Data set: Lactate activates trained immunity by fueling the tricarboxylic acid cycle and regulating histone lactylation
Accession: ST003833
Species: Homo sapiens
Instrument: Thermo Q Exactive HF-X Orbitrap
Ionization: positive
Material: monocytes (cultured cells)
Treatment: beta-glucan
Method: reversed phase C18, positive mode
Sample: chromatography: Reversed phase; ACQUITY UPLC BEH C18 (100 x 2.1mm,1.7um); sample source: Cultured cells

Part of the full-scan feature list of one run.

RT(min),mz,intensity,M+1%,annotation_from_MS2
11.33,418.7475,3.5e5,46,
11.33,410.7611,3.2e5,54,
11.38,623.5016,3.5e6,45,
11.38,409.7239,3.9e5,43,
11.38,401.7374,3.8e5,51,
11.41,430.7471,1.0e6,49,
11.41,422.7609,7.2e5,50,
11.41,430.2489,2.3e5,-,
11.41,414.7720,2.0e5,60,
11.48,649.5174,9.7e5,-,
11.52,443.7552,3.3e5,51,
11.52,435.7687,2.9e5,54,
11.52,504.3443,2.8e5,28,
11.52,599.5026,2.7e5,44,
11.52,603.2921,4.7e5,33,
11.52,643.2841,2.9e5,32,
11.52,520.5083,2.2e5,36,Cer 34:1;O2; C34H67NO3 [M+H-H2O]+
11.52,621.3020,1.9e5,32,
11.52,538.5190,1.9e5,38,Cer 34:1;O2; C34H67NO3 [M+H]+
11.58,418.7473,1.1e6,46,
11.58,478.3283,9.6e5,26,
11.58,410.7610,9.1e5,47,
11.58,402.7722,3.6e5,60,
11.58,418.2491,3.0e5,-,
11.59,625.5175,5.6e5,46,
11.64,607.5077,5.2e5,47,
11.64,431.7551,2.5e5,54,
11.64,401.7263,2.5e5,39,
11.64,423.7687,2.1e5,52,
11.64,393.7400,2.1e5,51,
11.67,407.7477,1.9e5,-,
11.69,406.7475,5.1e5,48,
11.69,398.7609,4.0e5,48,
11.69,422.7499,3.4e5,-,
11.69,414.7635,2.6e5,12,
11.72,633.5228,3.7e5,48,
11.72,423.7502,2.9e5,-,
11.72,423.2514,1.9e5,-,
11.75,419.7552,2.8e5,51,
11.75,411.7689,2.6e5,48,
11.75,504.3444,1.9e5,28,
11.83,423.7581,3.3e5,49,
11.83,424.7581,3.1e5,45,
11.83,415.7716,2.5e5,55,
11.96,511.2815,2.4e5,31,
12.00,634.5392,3.1e5,45,
12.01,423.7397,5.9e5,45,
12.01,415.7533,5.4e5,51,
12.01,424.7399,2.8e5,43,
12.01,407.7644,2.5e5,62,
12.01,423.2412,1.8e5,-,
12.09,444.7630,1.1e6,54,
12.09,436.7767,8.6e5,55,
12.09,506.3598,8.1e5,28,C26H53NO6P+
12.09,444.2647,2.9e5,-,
12.09,428.7878,2.5e5,62,
12.17,627.5332,1.5e6,46,
12.17,407.7553,6.0e5,42,
12.17,478.3285,5.8e5,26,
12.17,399.7689,4.6e5,47,
12.17,391.7801,2.4e5,59,
12.26,432.7630,8.6e5,48,
12.26,424.7767,7.8e5,13,
12.26,506.3599,6.6e5,29,C26H53NO6P+
12.26,416.7879,3.1e5,59,
12.28,425.2784,3.9e5,-,
12.28,432.2647,2.5e5,-,
12.31,603.5340,2.1e5,44,
12.35,592.5656,3.7e5,42,
12.35,574.5549,3.4e5,41,C38H72NO2+
12.36,635.5389,3.2e5,43,
12.41,420.7633,4.8e5,33,
12.44,421.2646,2.2e5,-,
12.44,412.7768,4.7e5,48,
12.54,610.5395,5.0e6,42,
12.54,615.4941,3.6e6,41,
12.54,575.5028,8.2e5,41,C37H67O4+
12.54,593.5137,2.4e5,39,
12.54,638.5713,2.1e5,45,
12.54,631.4687,1.8e5,41,
12.55,601.5191,3.9e5,42,
12.56,507.2690,4.4e5,25,
12.56,449.2657,2.4e5,26,
12.58,467.2764,3.7e5,24,
12.58,485.2869,2.7e5,24,
12.64,429.7959,2.0e5,63,
12.67,636.5555,2.0e6,45,DG 36:3; C39H70O5 [M+NH4]+
12.67,445.2723,4.5e5,-,
12.67,619.5289,2.8e5,44,
12.68,641.5107,2.1e6,43,
12.68,437.7847,1.6e6,51,
12.68,502.7642,1.9e5,62,
12.70,425.7850,1.4e6,53,
12.70,506.3609,6.3e5,27,C26H53NO6P+
12.70,523.2346,3.0e5,26,
12.70,433.2730,2.8e5,-,
12.70,429.7878,2.5e5,51,
12.70,408.7641,2.5e5,54,
12.70,450.7928,2.4e5,51,
12.70,490.7642,1.7e5,48,
12.71,431.7853,4.0e5,52,
12.71,510.7513,1.7e5,61,
12.73,642.5453,1.4e6,46,
12.73,647.5005,1.1e6,43,
12.73,625.5189,4.4e5,44,
12.73,498.7512,2.1e5,55,
12.73,480.5142,1.8e5,35,
12.75,445.7718,6.8e5,57,
12.75,391.7430,2.0e5,49,
12.77,433.7719,1.2e6,53,
12.77,439.7718,4.8e5,54,
12.77,392.7803,3.8e5,50,
12.78,400.7667,1.6e6,49,
12.78,539.2078,3.4e5,27,
12.78,458.7798,2.5e5,59,
12.78,437.7750,2.3e5,58,
12.78,404.7507,1.8e5,43,
12.81,394.8086,6.2e5,8,
12.81,438.2672,3.0e5,-,
12.81,606.5834,2.3e5,38,
12.81,426.7983,2.2e5,8,
12.81,408.7877,2.1e5,-,
12.81,588.5726,2.0e5,45,
12.81,412.7668,1.8e5,70,
12.81,422.7513,1.8e5,50,
12.84,425.7747,3.1e5,58,
12.84,565.2233,3.1e5,26,
12.84,427.7721,2.2e5,50,
12.86,444.7646,6.7e5,52,
12.86,432.7646,4.7e5,52,
12.86,430.7490,4.6e5,54,
12.86,478.3304,4.0e5,27,
12.86,420.7643,2.8e5,52,
12.86,423.7414,2.6e5,42,
12.86,407.7567,2.3e5,42,
12.89,482.3248,2.5e5,23,
12.90,526.2937,5.6e5,30,C27H45NO7P+
12.90,603.2937,2.1e5,33,
12.90,570.2832,1.9e5,30,
